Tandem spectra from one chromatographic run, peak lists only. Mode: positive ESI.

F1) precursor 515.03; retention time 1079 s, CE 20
| m/z | rel. int. |
|---|---|
| 105.00 | 45 |
| 120.97 | 2 |
| 187.00 | 68 |
| 188.01 | 3 |
| 202.98 | 2 |
| 269.01 | 100 |
| 270.01 | 7 |
| 271.01 | 1 |
| 284.98 | 3 |
| 351.01 | 13 |
| 352.01 | 1 |
| 433.01 | 45 |
| 434.02 | 5 |
| 435.02 | 1 |
| 515.02 | 8 |

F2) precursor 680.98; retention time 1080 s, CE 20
| m/z | rel. int. |
|---|---|
| 105.00 | 5 |
| 187.00 | 9 |
| 269.01 | 100 |
| 270.01 | 8 |
| 270.97 | 2 |
| 284.98 | 12 |
| 351.01 | 17 |
| 352.01 | 3 |
| 366.99 | 2 |
| 433.01 | 59 |
| 434.02 | 7 |
| 434.97 | 3 |
| 448.99 | 6 |
| 501.00 | 2 |
| 515.02 | 91 |
| 516.02 | 14 |
| 516.97 | 7 |
| 517.02 | 3 |
| 531.00 | 7 |
| 597.02 | 10 |
| 598.02 | 3 |
| 679.03 | 18 |

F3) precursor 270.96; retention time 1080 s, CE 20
| m/z | rel. int. |
|---|---|
| 105.00 | 100 |
| 106.00 | 3 |
| 187.00 | 10 |

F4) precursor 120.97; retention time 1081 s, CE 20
| m/z | rel. int. |
|---|---|
| 81.04 | 100 |

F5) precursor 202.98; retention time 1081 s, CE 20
| m/z | rel. int. |
|---|---|
| 105.00 | 36 |
| 120.97 | 100 |

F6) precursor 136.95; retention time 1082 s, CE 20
| m/z | rel. int. |
|---|---|
| 81.04 | 100 |

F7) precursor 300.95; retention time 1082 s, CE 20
| m/z | rel. int. |
|---|---|
| 136.95 | 100 |
| 138.94 | 8 |

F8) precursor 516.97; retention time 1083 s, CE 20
| m/z | rel. int. |
|---|---|
| 105.00 | 47 |
| 106.00 | 1 |
| 120.97 | 5 |
| 187.00 | 66 |
| 188.01 | 3 |
| 188.96 | 1 |
| 202.98 | 4 |
| 254.99 | 1 |
| 269.01 | 100 |
| 270.01 | 7 |
| 270.96 | 3 |
| 271.01 | 1 |
| 284.98 | 6 |
| 351.01 | 13 |
| 366.99 | 1 |
| 419.00 | 1 |
| 433.01 | 45 |
| 434.02 | 6 |
| 434.97 | 2 |
| 435.02 | 1 |
| 448.99 | 2 |
| 515.02 | 6 |

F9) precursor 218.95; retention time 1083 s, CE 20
| m/z | rel. int. |
|---|---|
| 105.00 | 13 |
| 136.95 | 100 |

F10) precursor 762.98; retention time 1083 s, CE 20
| m/z | rel. int. |
|---|---|
| 187.00 | 7 |
| 269.01 | 83 |
| 284.98 | 25 |
| 351.01 | 17 |
| 366.98 | 8 |
| 433.01 | 100 |
| 434.02 | 11 |
| 434.97 | 10 |
| 448.99 | 18 |
| 515.02 | 69 |
| 516.02 | 11 |
| 516.98 | 9 |
| 530.99 | 14 |
| 597.02 | 57 |
| 598.03 | 11 |
| 598.97 | 13 |
| 612.99 | 6 |
| 679.02 | 15 |
| 680.98 | 6 |
| 761.02 | 23 |
| 762.99 | 9 |

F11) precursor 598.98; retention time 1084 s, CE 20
| m/z | rel. int. |
|---|---|
| 105.00 | 13 |
| 120.97 | 5 |
| 187.00 | 28 |
| 202.98 | 5 |
| 254.99 | 2 |
| 269.01 | 100 |
| 270.01 | 6 |
| 270.96 | 4 |
| 271.01 | 2 |
| 284.98 | 12 |
| 351.01 | 6 |
| 433.01 | 46 |
| 434.02 | 6 |
| 434.97 | 6 |
| 435.02 | 2 |
| 448.99 | 5 |
| 501.00 | 2 |
| 515.02 | 32 |
| 516.02 | 5 |
| 516.98 | 5 |
| 530.99 | 2 |
| 597.02 | 4 |

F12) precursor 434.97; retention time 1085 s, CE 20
| m/z | rel. int. |
|---|---|
| 105.00 | 100 |
| 106.00 | 3 |
| 106.96 | 2 |
| 120.97 | 7 |
| 187.00 | 54 |
| 188.00 | 3 |
| 188.96 | 1 |
| 202.98 | 4 |
| 269.01 | 64 |
| 270.01 | 5 |
| 270.96 | 3 |
| 271.01 | 1 |
| 284.98 | 5 |
| 351.01 | 1 |
| 433.01 | 1 |

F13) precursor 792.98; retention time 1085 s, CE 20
| m/z | rel. int. |
|---|---|
| 269.01 | 30 |
| 284.98 | 79 |
| 300.95 | 85 |
| 382.96 | 32 |
| 433.01 | 30 |
| 448.99 | 99 |
| 464.96 | 100 |
| 515.02 | 34 |
| 530.99 | 86 |
| 546.96 | 77 |
| 612.99 | 32 |
| 628.97 | 79 |
| 792.98 | 39 |

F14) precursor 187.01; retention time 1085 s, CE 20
| m/z | rel. int. |
|---|---|
| 105.00 | 100 |
| 106.00 | 3 |

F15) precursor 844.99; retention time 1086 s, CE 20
| m/z | rel. int. |
|---|---|
| 269.01 | 44 |
| 433.02 | 59 |
| 434.97 | 22 |
| 448.99 | 38 |
| 515.02 | 100 |
| 516.02 | 19 |
| 516.98 | 28 |
| 530.99 | 40 |
| 597.03 | 15 |
| 598.98 | 16 |
| 679.02 | 42 |
| 843.03 | 47 |
| 844.99 | 31 |

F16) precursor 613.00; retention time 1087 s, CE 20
| m/z | rel. int. |
|---|---|
| 120.97 | 22 |
| 136.95 | 11 |
| 187.00 | 8 |
| 202.98 | 22 |
| 269.01 | 22 |
| 284.98 | 79 |
| 285.98 | 6 |
| 286.98 | 7 |
| 300.95 | 10 |
| 366.98 | 10 |
| 433.02 | 11 |
| 448.99 | 100 |
| 449.99 | 13 |
| 450.94 | 8 |
| 450.99 | 8 |
| 464.96 | 7 |
| 515.02 | 13 |
| 516.98 | 6 |
| 530.99 | 55 |
| 532.00 | 9 |
| 532.95 | 8 |
| 613.00 | 9 |

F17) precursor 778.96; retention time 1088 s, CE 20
| m/z | rel. int. |
|---|---|
| 269.01 | 23 |
| 284.98 | 73 |
| 300.95 | 23 |
| 366.99 | 20 |
| 433.01 | 30 |
| 434.97 | 13 |
| 448.99 | 100 |
| 449.99 | 13 |
| 464.96 | 28 |
| 515.02 | 27 |
| 530.99 | 54 |
| 532.95 | 17 |
| 546.97 | 13 |
| 613.00 | 56 |
| 614.96 | 21 |
| 695.00 | 19 |
| 777.00 | 33 |

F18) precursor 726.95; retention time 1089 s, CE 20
| m/z | rel. int. |
|---|---|
| 269.00 | 27 |
| 284.98 | 64 |
| 300.95 | 100 |
| 316.93 | 31 |
| 382.96 | 23 |
| 448.99 | 53 |
| 464.96 | 64 |
| 480.93 | 27 |
| 546.96 | 39 |
| 562.94 | 52 |
| 726.95 | 25 |

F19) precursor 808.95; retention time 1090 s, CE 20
| m/z | rel. int. |
|---|---|
| 284.98 | 40 |
| 300.95 | 92 |
| 448.99 | 39 |
| 464.96 | 100 |
| 546.96 | 35 |
| 644.94 | 38 |

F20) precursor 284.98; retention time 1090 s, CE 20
| m/z | rel. int. |
|---|---|
| 105.00 | 9 |
| 120.97 | 100 |
| 121.97 | 1 |
| 122.93 | 3 |
| 122.97 | 5 |
| 136.95 | 6 |
| 187.00 | 2 |
| 202.98 | 9 |

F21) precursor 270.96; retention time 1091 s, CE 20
| m/z | rel. int. |
|---|---|
| 105.00 | 100 |
| 106.00 | 3 |
| 106.96 | 1 |
| 120.97 | 2 |
| 187.00 | 10 |

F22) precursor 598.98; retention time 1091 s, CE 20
| m/z | rel. int. |
|---|---|
| 105.00 | 14 |
| 120.97 | 5 |
| 136.95 | 8 |
| 187.00 | 30 |
| 202.98 | 12 |
| 269.01 | 100 |
| 270.01 | 10 |
| 270.96 | 15 |
| 284.98 | 36 |
| 300.95 | 5 |
| 351.01 | 7 |
| 366.98 | 4 |
| 433.01 | 47 |
| 434.02 | 5 |
| 434.97 | 14 |
| 448.99 | 13 |
| 515.02 | 25 |
| 516.02 | 5 |
| 516.97 | 9 |
| 530.99 | 6 |
| 597.02 | 5 |

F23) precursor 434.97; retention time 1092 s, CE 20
| m/z | rel. int. |
|---|---|
| 105.00 | 100 |
| 106.00 | 3 |
| 120.97 | 16 |
| 187.00 | 67 |
| 188.01 | 4 |
| 202.98 | 9 |
| 269.01 | 73 |
| 270.01 | 6 |
| 270.96 | 11 |
| 284.98 | 13 |

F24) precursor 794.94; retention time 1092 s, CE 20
| m/z | rel. int. |
|---|---|
| 284.98 | 63 |
| 300.95 | 100 |
| 366.99 | 23 |
| 448.99 | 52 |
| 464.96 | 58 |
| 530.99 | 37 |
| 546.97 | 44 |
| 628.97 | 36 |
| 710.97 | 29 |
| 792.98 | 45 |

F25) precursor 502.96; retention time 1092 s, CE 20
| m/z | rel. int. |
|---|---|
| 105.00 | 67 |
| 120.97 | 19 |
| 136.95 | 38 |
| 187.00 | 92 |
| 254.99 | 52 |
| 269.01 | 100 |
| 284.98 | 19 |
| 300.95 | 23 |
| 419.00 | 25 |

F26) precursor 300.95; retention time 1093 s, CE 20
| m/z | rel. int. |
|---|---|
| 120.97 | 5 |
| 136.95 | 100 |
| 137.95 | 3 |
| 138.94 | 13 |
| 218.95 | 4 |

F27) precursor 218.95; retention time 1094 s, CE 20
| m/z | rel. int. |
|---|---|
| 136.95 | 100 |
| 138.94 | 8 |

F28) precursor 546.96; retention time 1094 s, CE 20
| m/z | rel. int. |
|---|---|
| 120.97 | 28 |
| 136.95 | 100 |
| 138.94 | 13 |
| 202.98 | 29 |
| 218.95 | 41 |
| 220.95 | 6 |
| 269.01 | 8 |
| 284.98 | 72 |
| 285.98 | 7 |
| 286.94 | 7 |
| 300.95 | 66 |
| 302.95 | 10 |
| 316.92 | 7 |
| 366.98 | 11 |
| 382.96 | 35 |
| 448.99 | 27 |
| 450.95 | 8 |
| 464.96 | 37 |
| 466.96 | 6 |
| 546.96 | 10 |

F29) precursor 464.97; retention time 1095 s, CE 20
| m/z | rel. int. |
|---|---|
| 105.00 | 3 |
| 120.97 | 12 |
| 122.93 | 3 |
| 136.95 | 100 |
| 138.94 | 14 |
| 202.98 | 11 |
| 218.95 | 20 |
| 284.98 | 15 |
| 300.95 | 38 |
| 302.95 | 5 |
| 382.96 | 3 |

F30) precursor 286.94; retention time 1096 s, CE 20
| m/z | rel. int. |
|---|---|
| 105.00 | 15 |
| 120.97 | 100 |
| 122.93 | 7 |
| 122.97 | 8 |
| 136.95 | 16 |
| 202.97 | 13 |

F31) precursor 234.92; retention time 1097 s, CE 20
| m/z | rel. int. |
|---|---|
| 136.95 | 100 |

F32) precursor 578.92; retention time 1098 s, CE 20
| m/z | rel. int. |
|---|---|
| 122.93 | 24 |
| 136.95 | 100 |
| 218.95 | 76 |
| 269.01 | 32 |
| 284.98 | 30 |
| 300.95 | 71 |
| 316.93 | 56 |
| 480.94 | 52 |

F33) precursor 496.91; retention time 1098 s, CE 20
| m/z | rel. int. |
|---|---|
| 136.95 | 100 |
| 218.95 | 23 |
| 284.98 | 14 |
| 300.95 | 21 |
| 316.93 | 21 |

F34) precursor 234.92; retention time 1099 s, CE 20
| m/z | rel. int. |
|---|---|
| 136.95 | 100 |

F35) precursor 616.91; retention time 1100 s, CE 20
| m/z | rel. int. |
|---|---|
| 122.93 | 37 |
| 136.95 | 98 |
| 202.98 | 37 |
| 218.95 | 50 |
| 270.96 | 40 |
| 284.98 | 100 |
| 286.94 | 51 |
| 300.96 | 79 |
| 450.95 | 40 |
| 464.96 | 59 |

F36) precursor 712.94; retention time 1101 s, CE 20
| m/z | rel. int. |
|---|---|
| 136.95 | 38 |
| 284.98 | 59 |
| 286.94 | 29 |
| 300.95 | 100 |
| 316.93 | 40 |
| 382.96 | 28 |
| 464.96 | 33 |
| 530.99 | 27 |
| 546.97 | 67 |
| 548.92 | 41 |

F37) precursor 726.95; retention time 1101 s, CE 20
| m/z | rel. int. |
|---|---|
| 284.98 | 34 |
| 300.96 | 100 |
| 382.96 | 37 |
| 464.96 | 35 |
| 546.96 | 38 |
| 562.94 | 59 |

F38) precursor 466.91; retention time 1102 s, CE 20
| m/z | rel. int. |
|---|---|
| 120.97 | 10 |
| 122.93 | 12 |
| 136.95 | 100 |
| 138.94 | 17 |
| 202.98 | 9 |
| 218.95 | 22 |
| 284.98 | 17 |
| 300.95 | 31 |
| 302.91 | 6 |
| 302.95 | 8 |

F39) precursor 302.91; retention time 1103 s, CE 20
| m/z | rel. int. |
|---|---|
| 120.97 | 5 |
| 122.93 | 6 |
| 136.95 | 100 |
| 137.95 | 4 |
| 138.94 | 23 |
| 218.95 | 4 |

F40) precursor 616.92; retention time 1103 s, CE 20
| m/z | rel. int. |
|---|---|
| 136.95 | 90 |
| 218.95 | 66 |
| 284.98 | 85 |
| 286.94 | 53 |
| 300.95 | 100 |
| 450.95 | 58 |
| 464.96 | 45 |

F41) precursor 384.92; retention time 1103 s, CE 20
| m/z | rel. int. |
|---|---|
| 120.97 | 17 |
| 122.93 | 8 |
| 136.95 | 100 |
| 138.94 | 17 |
| 202.98 | 13 |
| 218.95 | 22 |
| 220.95 | 4 |
| 284.98 | 10 |
| 300.95 | 11 |

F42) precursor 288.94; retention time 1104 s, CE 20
| m/z | rel. int. |
|---|---|
| 122.93 | 98 |
| 136.95 | 100 |

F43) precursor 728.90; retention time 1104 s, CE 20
| m/z | rel. int. |
|---|---|
| 300.95 | 100 |
| 464.96 | 70 |

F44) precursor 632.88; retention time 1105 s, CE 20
| m/z | rel. int. |
|---|---|
| 136.95 | 100 |
| 218.95 | 46 |
| 300.95 | 83 |
| 302.91 | 51 |
| 466.92 | 48 |

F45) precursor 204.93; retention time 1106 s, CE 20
| m/z | rel. int. |
|---|---|
| 120.97 | 100 |

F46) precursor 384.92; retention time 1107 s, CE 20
| m/z | rel. int. |
|---|---|
| 120.97 | 25 |
| 122.93 | 12 |
| 136.95 | 100 |
| 138.94 | 14 |
| 202.98 | 11 |
| 218.95 | 31 |
| 284.98 | 11 |
| 300.95 | 14 |

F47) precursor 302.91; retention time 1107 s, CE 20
| m/z | rel. int. |
|---|---|
| 120.97 | 5 |
| 122.93 | 6 |
| 136.95 | 100 |
| 138.94 | 19 |

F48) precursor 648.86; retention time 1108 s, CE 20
| m/z | rel. int. |
|---|---|
| 300.96 | 100 |

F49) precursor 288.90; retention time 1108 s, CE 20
| m/z | rel. int. |
|---|---|
| 122.93 | 74 |
| 136.95 | 100 |

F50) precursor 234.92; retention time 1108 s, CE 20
| m/z | rel. int. |
|---|---|
| 136.95 | 100 |

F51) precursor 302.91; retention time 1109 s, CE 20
| m/z | rel. int. |
|---|---|
| 122.93 | 9 |
| 136.95 | 100 |
| 138.94 | 19 |

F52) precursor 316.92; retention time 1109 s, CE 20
| m/z | rel. int. |
|---|---|
| 136.95 | 100 |
| 138.94 | 7 |

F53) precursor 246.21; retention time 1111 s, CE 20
| m/z | rel. int. |
|---|---|
| 246.22 | 100 |

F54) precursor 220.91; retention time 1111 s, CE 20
| m/z | rel. int. |
|---|---|
| 136.95 | 100 |
| 138.94 | 19 |

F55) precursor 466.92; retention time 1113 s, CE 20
| m/z | rel. int. |
|---|---|
| 136.95 | 100 |
| 218.95 | 33 |
| 300.95 | 29 |

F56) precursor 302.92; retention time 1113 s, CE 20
| m/z | rel. int. |
|---|---|
| 122.93 | 13 |
| 136.95 | 100 |
| 138.94 | 20 |

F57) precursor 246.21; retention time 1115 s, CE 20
| m/z | rel. int. |
|---|---|
| 246.21 | 100 |

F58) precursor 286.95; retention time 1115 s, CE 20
| m/z | rel. int. |
|---|---|
| 120.97 | 91 |
| 122.93 | 92 |
| 136.95 | 100 |

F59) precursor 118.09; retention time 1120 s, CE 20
| m/z | rel. int. |
|---|---|
| 118.09 | 100 |

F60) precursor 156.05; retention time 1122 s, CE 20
| m/z | rel. int. |
|---|---|
| 98.98 | 100 |

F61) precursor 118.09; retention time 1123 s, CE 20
| m/z | rel. int. |
|---|---|
| 118.09 | 100 |

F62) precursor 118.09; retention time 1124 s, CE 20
| m/z | rel. int. |
|---|---|
| 118.09 | 100 |

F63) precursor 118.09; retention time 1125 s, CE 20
| m/z | rel. int. |
|---|---|
| 118.09 | 100 |

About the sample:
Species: Homo sapiens
MS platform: Bruker Impact II QqTOF
Clinical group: decompensated NAFLD-related cirrhosis
Material: serum
Method: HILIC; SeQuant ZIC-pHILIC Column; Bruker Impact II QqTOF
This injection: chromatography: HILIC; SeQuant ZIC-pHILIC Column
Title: Cirrhosis-related metabolomics study
Repository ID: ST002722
